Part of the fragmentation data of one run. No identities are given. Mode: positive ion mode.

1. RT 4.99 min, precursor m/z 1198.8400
Peak m/z | rel. int.
----- | -----
183.150 | 39.8
211.143 | 54.3
226.119 | 100.0
227.120 | 17.1
323.170 | 30.5
354.176 | 17.8
436.255 | 55.3
470.247 | 16.3
511.285 | 35.6
598.303 | 20.1
624.372 | 20.3
687.382 | 42.2
687.886 | 23.3
1059.604 | 21.7

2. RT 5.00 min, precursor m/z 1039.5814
Peak m/z | rel. int.
----- | -----
183.148 | 51.5
198.124 | 28.3
211.144 | 49.4
226.119 | 100.0
323.171 | 42.4
354.177 | 31.8
408.259 | 20.4
436.255 | 34.0
453.245 | 23.0
507.226 | 24.1
511.289 | 23.0
598.303 | 23.1
624.371 | 33.9
697.365 | 21.6

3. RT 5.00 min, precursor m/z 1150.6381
Peak m/z | rel. int.
----- | -----
183.150 | 39.6
198.127 | 23.0
211.143 | 58.3
226.119 | 100.0
260.105 | 22.2
323.171 | 49.1
408.261 | 21.5
436.255 | 36.5
437.255 | 29.0
452.283 | 27.6
511.284 | 28.6
598.305 | 24.7
624.370 | 25.7
947.537 | 22.2

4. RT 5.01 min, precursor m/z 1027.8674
Peak m/z | rel. int.
----- | -----
101.070 | 16.4
183.149 | 55.0
198.124 | 24.6
211.145 | 45.2
226.118 | 100.0
227.120 | 15.9
309.155 | 21.5
323.170 | 30.9
354.175 | 30.8
436.255 | 14.9
440.246 | 14.2
507.220 | 19.3
511.285 | 25.6
624.368 | 26.1

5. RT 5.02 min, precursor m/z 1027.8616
Peak m/z | rel. int.
----- | -----
183.150 | 46.5
198.124 | 22.2
211.144 | 42.3
217.133 | 30.0
226.117 | 100.0
226.154 | 23.9
227.122 | 23.6
323.174 | 20.7
327.167 | 21.3
354.177 | 27.3
436.253 | 34.4
453.240 | 21.9
624.376 | 28.7
697.371 | 20.7

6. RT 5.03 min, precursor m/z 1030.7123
Peak m/z | rel. int.
----- | -----
183.149 | 33.2
198.125 | 31.2
211.143 | 46.6
226.118 | 100.0
226.153 | 21.7
323.173 | 41.5
327.167 | 25.7
436.260 | 23.5
453.241 | 22.5
470.242 | 23.2
507.223 | 29.7
511.295 | 23.6
598.299 | 21.4
624.370 | 38.9

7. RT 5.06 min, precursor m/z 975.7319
Peak m/z | rel. int.
----- | -----
101.073 | 15.5
110.070 | 18.5
120.080 | 15.1
183.148 | 32.5
197.128 | 13.7
198.124 | 17.7
211.141 | 35.0
226.117 | 100.0
227.118 | 13.9
323.173 | 21.7
339.201 | 14.7
354.180 | 16.3
436.246 | 14.0
533.297 | 14.3

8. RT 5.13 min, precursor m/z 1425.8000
Peak m/z | rel. int.
----- | -----
183.148 | 31.8
211.145 | 20.3
226.118 | 100.0
323.171 | 21.7
408.262 | 18.6
436.254 | 67.4
470.241 | 14.9
487.262 | 13.0
511.285 | 34.8
598.303 | 24.4
624.370 | 34.8
640.380 | 16.6
1059.609 | 19.3
1189.915 | 13.5

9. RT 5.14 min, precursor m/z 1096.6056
Peak m/z | rel. int.
----- | -----
183.149 | 54.1
211.144 | 76.4
226.119 | 100.0
280.168 | 29.4
323.172 | 37.5
327.167 | 44.5
354.177 | 35.9
436.256 | 63.9
470.240 | 32.4
511.287 | 32.8
598.302 | 31.6
624.371 | 38.0
640.377 | 32.5
1059.622 | 31.4

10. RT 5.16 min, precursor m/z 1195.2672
Peak m/z | rel. int.
----- | -----
183.149 | 37.5
211.145 | 32.9
226.118 | 100.0
268.131 | 39.6
286.141 | 36.5
323.169 | 25.7
381.213 | 43.0
399.222 | 42.0
436.258 | 42.4
511.286 | 28.5
624.371 | 22.5
862.470 | 25.8
1059.620 | 26.0
1143.649 | 34.4

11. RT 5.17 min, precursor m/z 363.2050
Peak m/z | rel. int.
----- | -----
130.999 | 5.7
147.906 | 5.8
183.067 | 4.9
201.078 | 5.4
202.078 | 5.0
206.935 | 5.3
207.052 | 4.7
219.094 | 21.7
229.074 | 5.9
237.100 | 100.0
238.102 | 11.2
255.114 | 6.0
273.006 | 4.1
330.988 | 4.7

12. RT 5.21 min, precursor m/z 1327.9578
Peak m/z | rel. int.
----- | -----
183.148 | 33.6
198.122 | 28.0
211.144 | 41.9
226.121 | 100.0
268.129 | 61.8
286.137 | 39.6
323.169 | 33.1
371.227 | 32.7
381.213 | 51.8
399.224 | 50.0
436.256 | 60.4
511.286 | 39.7
624.372 | 28.2
946.523 | 27.4

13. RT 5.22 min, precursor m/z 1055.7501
Peak m/z | rel. int.
----- | -----
169.133 | 21.5
183.147 | 58.9
198.123 | 19.6
203.121 | 33.2
211.143 | 59.5
226.118 | 100.0
242.150 | 17.3
268.164 | 17.9
323.169 | 17.4
354.177 | 17.3
436.256 | 26.3
453.240 | 24.2
511.284 | 18.0
624.369 | 31.9

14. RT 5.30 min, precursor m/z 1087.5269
Peak m/z | rel. int.
----- | -----
169.136 | 17.9
183.149 | 52.9
185.093 | 17.3
211.144 | 43.6
226.119 | 100.0
268.130 | 28.8
286.141 | 21.7
323.170 | 27.8
381.214 | 28.8
436.256 | 26.7
470.242 | 21.0
624.371 | 23.0
697.369 | 19.4
1060.612 | 17.4

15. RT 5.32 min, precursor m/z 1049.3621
Peak m/z | rel. int.
----- | -----
169.135 | 31.4
183.149 | 30.0
211.143 | 30.8
226.118 | 100.0
226.153 | 15.8
227.125 | 23.9
280.166 | 14.7
323.168 | 22.9
325.186 | 16.3
327.171 | 15.3
354.181 | 20.4
598.299 | 16.0
624.364 | 15.1
946.524 | 20.9

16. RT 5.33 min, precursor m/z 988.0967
Peak m/z | rel. int.
----- | -----
183.150 | 59.9
197.131 | 26.1
198.125 | 37.6
211.147 | 44.9
226.119 | 100.0
228.133 | 31.2
323.173 | 41.4
327.167 | 27.8
339.198 | 30.8
354.175 | 26.8
453.250 | 37.3
470.240 | 29.9
624.375 | 24.9
640.374 | 33.0

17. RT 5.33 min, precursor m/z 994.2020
Peak m/z | rel. int.
----- | -----
183.148 | 30.7
197.126 | 13.1
211.146 | 37.9
226.119 | 100.0
233.126 | 14.5
282.181 | 14.3
323.165 | 20.1
354.179 | 18.6
399.229 | 13.8
408.258 | 13.0
436.257 | 26.6
453.252 | 17.8
511.288 | 13.0
624.368 | 27.1

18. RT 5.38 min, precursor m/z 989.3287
Peak m/z | rel. int.
----- | -----
183.149 | 31.9
198.122 | 22.8
200.140 | 18.2
211.145 | 38.4
226.119 | 100.0
226.153 | 21.1
227.123 | 17.5
323.172 | 25.5
354.176 | 23.6
436.250 | 21.4
507.224 | 21.0
511.293 | 29.2
624.372 | 24.2
640.362 | 20.4

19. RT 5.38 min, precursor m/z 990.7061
Peak m/z | rel. int.
----- | -----
183.147 | 37.8
197.131 | 26.9
198.123 | 27.3
211.144 | 80.4
226.118 | 100.0
280.164 | 32.7
323.169 | 48.3
327.166 | 21.9
354.173 | 24.7
436.256 | 36.6
444.241 | 25.4
511.293 | 23.0
624.372 | 22.2
640.364 | 30.5

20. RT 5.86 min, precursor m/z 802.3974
Peak m/z | rel. int.
----- | -----
220.039 | 23.0
250.050 | 5.5
268.060 | 10.2
337.273 | 100.0
338.277 | 19.8
466.128 | 4.6
556.306 | 12.0

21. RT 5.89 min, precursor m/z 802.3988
Peak m/z | rel. int.
----- | -----
122.060 | 5.3
184.071 | 6.9
188.090 | 4.1
220.036 | 30.5
221.041 | 4.3
250.045 | 4.7
337.273 | 100.0
338.273 | 23.1
556.309 | 9.5

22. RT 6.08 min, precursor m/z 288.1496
Peak m/z | rel. int.
----- | -----
98.988 | 4.4
126.024 | 4.0
135.015 | 4.0
211.102 | 24.7
229.113 | 13.8
230.119 | 5.2
247.121 | 59.2
248.124 | 5.7
265.133 | 100.0
283.141 | 8.8

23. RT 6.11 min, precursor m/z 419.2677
Peak m/z | rel. int.
----- | -----
211.099 | 13.0
229.112 | 17.7
247.121 | 58.3
248.124 | 7.1
265.132 | 100.0
266.136 | 7.5
283.143 | 12.4
419.270 | 4.1

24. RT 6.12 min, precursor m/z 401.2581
Peak m/z | rel. int.
----- | -----
211.102 | 5.9
229.111 | 14.4
247.121 | 60.9
248.127 | 4.8
249.153 | 4.7
265.131 | 100.0
266.137 | 5.4
283.143 | 19.9

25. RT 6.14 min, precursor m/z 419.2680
Peak m/z | rel. int.
----- | -----
211.100 | 10.9
229.111 | 7.2
247.121 | 42.3
248.124 | 6.9
265.132 | 100.0
266.135 | 6.0
283.144 | 6.9

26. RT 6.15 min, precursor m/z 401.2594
Peak m/z | rel. int.
----- | -----
115.953 | 4.8
146.998 | 5.3
207.027 | 5.3
209.073 | 4.1
211.099 | 14.1
229.110 | 23.7
247.121 | 45.0
248.124 | 9.5
249.152 | 13.1
251.801 | 4.1
265.133 | 100.0
266.136 | 8.0
283.147 | 12.9
327.169 | 6.3

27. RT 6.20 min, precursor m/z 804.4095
Peak m/z | rel. int.
----- | -----
184.073 | 29.0
205.937 | 8.6
220.040 | 25.0
226.115 | 20.3
265.134 | 8.9
316.130 | 7.8
339.286 | 100.0
340.295 | 16.1
453.495 | 7.4
467.138 | 7.2
468.135 | 7.6
558.316 | 13.6
569.046 | 7.7
593.533 | 8.0

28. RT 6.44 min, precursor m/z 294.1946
Peak m/z | rel. int.
----- | -----
109.100 | 7.3
112.990 | 7.4
119.000 | 6.5
131.000 | 37.1
137.011 | 7.0
149.012 | 42.8
167.025 | 49.7
185.031 | 9.2
223.050 | 15.5
239.129 | 31.2
257.143 | 34.4
257.215 | 6.8
275.153 | 100.0
276.161 | 9.0

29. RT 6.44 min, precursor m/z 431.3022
Peak m/z | rel. int.
----- | -----
112.027 | 13.1
131.001 | 25.9
149.012 | 47.6
167.022 | 58.3
203.110 | 47.9
223.049 | 100.0
239.130 | 21.8
257.141 | 26.9
275.154 | 88.1
276.155 | 13.5
293.164 | 32.6
294.195 | 35.3
331.178 | 61.9
349.188 | 70.6

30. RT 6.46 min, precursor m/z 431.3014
Peak m/z | rel. int.
----- | -----
112.028 | 16.6
131.000 | 30.6
149.014 | 15.6
167.023 | 36.5
203.110 | 46.7
223.049 | 100.0
257.143 | 26.0
257.211 | 14.3
275.153 | 75.5
293.163 | 36.2
294.199 | 27.0
331.178 | 64.5
332.185 | 12.2
349.189 | 64.4

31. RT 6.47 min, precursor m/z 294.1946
Peak m/z | rel. int.
----- | -----
100.991 | 6.1
112.994 | 7.6
131.000 | 38.4
134.992 | 4.4
149.012 | 29.7
150.018 | 6.1
167.025 | 23.2
185.033 | 5.1
223.047 | 19.9
239.132 | 25.1
257.141 | 10.3
257.213 | 5.8
275.152 | 100.0
276.156 | 15.1

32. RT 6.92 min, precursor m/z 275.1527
Peak m/z | rel. int.
----- | -----
84.960 | 2.1
110.973 | 2.6
120.982 | 2.3
137.096 | 1.8
141.082 | 1.9
165.010 | 2.8
223.153 | 2.9
239.132 | 23.2
240.135 | 6.9
241.132 | 1.9
241.161 | 3.9
257.141 | 26.2
258.142 | 5.2
275.153 | 100.0

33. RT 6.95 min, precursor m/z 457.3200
Peak m/z | rel. int.
----- | -----
239.131 | 12.4
257.143 | 18.4
275.153 | 100.0
276.156 | 10.8
277.185 | 6.9
293.164 | 47.0
294.165 | 5.6
311.173 | 5.5

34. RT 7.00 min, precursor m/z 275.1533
Peak m/z | rel. int.
----- | -----
110.976 | 2.7
128.985 | 2.1
145.065 | 1.7
161.029 | 2.1
165.004 | 1.6
193.077 | 1.7
225.118 | 1.5
231.953 | 1.6
239.130 | 23.8
240.135 | 5.7
241.168 | 1.7
257.143 | 26.5
258.148 | 3.4
275.151 | 100.0

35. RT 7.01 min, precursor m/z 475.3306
Peak m/z | rel. int.
----- | -----
239.133 | 9.4
257.143 | 14.9
275.153 | 100.0
276.155 | 8.6
293.162 | 48.3
294.169 | 6.5
311.172 | 4.1

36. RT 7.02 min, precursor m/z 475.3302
Peak m/z | rel. int.
----- | -----
239.131 | 16.8
257.141 | 18.7
275.153 | 100.0
276.156 | 11.2
293.163 | 51.4
294.166 | 8.1
311.174 | 4.8

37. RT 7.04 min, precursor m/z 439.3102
Peak m/z | rel. int.
----- | -----
239.130 | 16.5
257.142 | 25.1
275.153 | 100.0
275.206 | 4.4
276.162 | 15.4
293.162 | 57.3
311.175 | 9.7

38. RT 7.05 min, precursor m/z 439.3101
Peak m/z | rel. int.
----- | -----
173.135 | 4.2
239.131 | 13.1
257.143 | 26.6
275.153 | 100.0
276.155 | 15.4
293.160 | 56.9
294.169 | 6.2
311.179 | 9.7

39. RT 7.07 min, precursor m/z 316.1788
Peak m/z | rel. int.
----- | -----
93.066 | 5.1
105.035 | 11.8
148.124 | 6.4
149.058 | 13.6
239.131 | 25.7
253.086 | 7.7
257.140 | 53.8
258.143 | 5.5
271.098 | 6.2
275.153 | 100.0
276.156 | 10.7
293.164 | 36.0
309.142 | 6.3
311.173 | 10.4

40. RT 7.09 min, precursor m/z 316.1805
Peak m/z | rel. int.
----- | -----
105.033 | 34.0
112.984 | 10.2
136.084 | 8.0
142.996 | 10.1
149.060 | 38.0
150.064 | 7.4
174.069 | 7.7
219.167 | 9.0
239.149 | 8.7
257.141 | 12.3
275.153 | 100.0
276.163 | 11.1
293.160 | 55.4
294.175 | 11.1

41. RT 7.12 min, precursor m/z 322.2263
Peak m/z | rel. int.
----- | -----
131.002 | 20.6
149.012 | 33.6
167.023 | 38.5
185.033 | 6.9
223.048 | 37.7
224.055 | 5.4
227.042 | 4.1
267.166 | 20.4
268.179 | 5.7
275.155 | 4.4
285.174 | 25.0
289.167 | 5.3
303.184 | 100.0
304.188 | 19.3

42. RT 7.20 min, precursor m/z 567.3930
Peak m/z | rel. int.
----- | -----
149.012 | 6.7
265.144 | 10.5
267.166 | 14.4
283.156 | 28.1
284.163 | 6.7
285.173 | 28.4
301.174 | 37.3
303.185 | 100.0
304.187 | 29.0
321.193 | 32.9
322.201 | 7.3
339.214 | 8.1
359.214 | 9.6
567.387 | 16.9

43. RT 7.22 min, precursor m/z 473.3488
Peak m/z | rel. int.
----- | -----
131.000 | 21.8
149.012 | 22.5
167.024 | 34.4
217.127 | 36.0
223.049 | 62.2
267.162 | 18.4
285.174 | 27.7
285.242 | 17.3
303.184 | 100.0
304.187 | 14.4
322.226 | 36.8
322.727 | 13.2
359.210 | 52.5
377.221 | 43.1

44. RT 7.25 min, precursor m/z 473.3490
Peak m/z | rel. int.
----- | -----
131.001 | 15.0
149.013 | 14.3
167.022 | 27.8
217.127 | 31.0
223.050 | 61.6
267.163 | 21.6
285.175 | 24.8
303.184 | 100.0
304.189 | 15.4
321.200 | 14.7
322.225 | 46.5
359.209 | 40.1
360.219 | 12.5
377.218 | 26.8

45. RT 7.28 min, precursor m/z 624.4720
Peak m/z | rel. int.
----- | -----
217.127 | 7.7
322.225 | 15.5
322.730 | 4.3
325.235 | 75.5
326.240 | 4.8
540.006 | 13.2
558.017 | 4.8
622.028 | 100.0

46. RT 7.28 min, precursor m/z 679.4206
Peak m/z | rel. int.
----- | -----
184.073 | 12.1
267.164 | 13.0
285.173 | 32.8
303.183 | 100.0
304.186 | 13.8
321.194 | 17.7
341.199 | 19.8
359.214 | 34.7
360.216 | 9.3
375.251 | 8.3
377.223 | 15.1
413.196 | 8.3
551.395 | 9.5
569.408 | 22.9

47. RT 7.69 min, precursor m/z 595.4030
Peak m/z | rel. int.
----- | -----
317.180 | 75.8
318.182 | 17.5
335.190 | 100.0
336.192 | 18.4

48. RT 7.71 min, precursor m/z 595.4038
Peak m/z | rel. int.
----- | -----
317.179 | 69.0
318.184 | 13.1
335.190 | 100.0
336.194 | 17.6

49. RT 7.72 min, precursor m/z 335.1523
Peak m/z | rel. int.
----- | -----
116.985 | 17.9
140.986 | 18.1
156.980 | 18.1
157.014 | 19.1
158.999 | 16.6
161.012 | 14.1
166.999 | 16.3
170.996 | 14.9
174.989 | 38.6
182.993 | 17.4
189.007 | 20.2
190.997 | 12.3
317.180 | 100.0
333.158 | 13.5

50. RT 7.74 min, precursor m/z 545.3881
Peak m/z | rel. int.
----- | -----
317.180 | 66.3
318.186 | 14.7
335.190 | 100.0
336.194 | 21.2

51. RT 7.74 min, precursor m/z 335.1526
Peak m/z | rel. int.
----- | -----
131.000 | 12.8
140.987 | 29.0
142.978 | 18.4
162.999 | 17.3
174.991 | 42.9
177.017 | 13.0
185.014 | 23.1
189.005 | 21.8
209.012 | 22.3
227.047 | 14.6
317.181 | 100.0
318.180 | 14.3
331.133 | 20.3
333.149 | 19.2

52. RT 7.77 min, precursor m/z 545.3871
Peak m/z | rel. int.
----- | -----
317.180 | 66.8
318.183 | 11.9
319.190 | 4.4
335.190 | 100.0
336.193 | 23.4

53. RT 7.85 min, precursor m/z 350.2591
Peak m/z | rel. int.
----- | -----
112.031 | 17.0
131.001 | 37.1
149.012 | 33.2
165.002 | 7.8
167.023 | 23.3
189.004 | 7.3
217.037 | 9.1
223.050 | 31.8
239.239 | 9.3
295.193 | 15.0
313.205 | 37.9
327.159 | 11.8
331.213 | 100.0
332.213 | 15.8

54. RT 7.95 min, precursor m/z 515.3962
Peak m/z | rel. int.
----- | -----
131.001 | 13.8
167.023 | 31.1
223.049 | 59.9
231.143 | 38.5
295.193 | 14.0
313.205 | 37.7
313.272 | 17.5
331.215 | 100.0
332.219 | 12.4
349.223 | 13.1
350.258 | 72.0
350.761 | 26.0
387.241 | 56.6
405.251 | 30.9

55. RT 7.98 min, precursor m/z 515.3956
Peak m/z | rel. int.
----- | -----
95.086 | 15.8
149.011 | 15.6
167.022 | 31.6
223.048 | 47.4
231.143 | 65.1
295.192 | 20.5
313.204 | 40.3
331.217 | 100.0
332.217 | 12.6
349.227 | 10.5
350.259 | 62.2
350.758 | 13.6
387.246 | 28.1
405.253 | 14.6

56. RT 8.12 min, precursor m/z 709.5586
Peak m/z | rel. int.
----- | -----
353.265 | 40.1
354.271 | 7.9
379.282 | 100.0
380.286 | 21.8

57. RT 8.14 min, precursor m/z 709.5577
Peak m/z | rel. int.
----- | -----
337.166 | 8.5
353.267 | 35.2
354.269 | 6.2
379.282 | 100.0
380.285 | 20.4
381.291 | 4.3

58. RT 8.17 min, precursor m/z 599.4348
Peak m/z | rel. int.
----- | -----
319.194 | 22.2
337.205 | 100.0
338.208 | 16.3
355.217 | 21.8

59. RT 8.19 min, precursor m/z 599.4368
Peak m/z | rel. int.
----- | -----
319.193 | 16.2
320.191 | 4.1
337.205 | 100.0
338.209 | 23.6
355.216 | 22.6

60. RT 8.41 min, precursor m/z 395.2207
Peak m/z | rel. int.
----- | -----
116.974 | 26.8
140.985 | 25.1
148.963 | 36.8
158.993 | 28.2
170.997 | 50.7
173.008 | 45.7
174.989 | 100.0
177.005 | 26.2
184.074 | 27.0
185.013 | 31.0
187.024 | 23.1
189.007 | 89.2
191.002 | 29.3
199.026 | 40.4

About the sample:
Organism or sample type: Homo sapiens
MS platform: maXis
Sample: method: positive ESI, C18 RP-UPLC, maXis Impact, 5 uL injection; extract: methanol-water (4:1); material: breast milk; clinical group: healthy
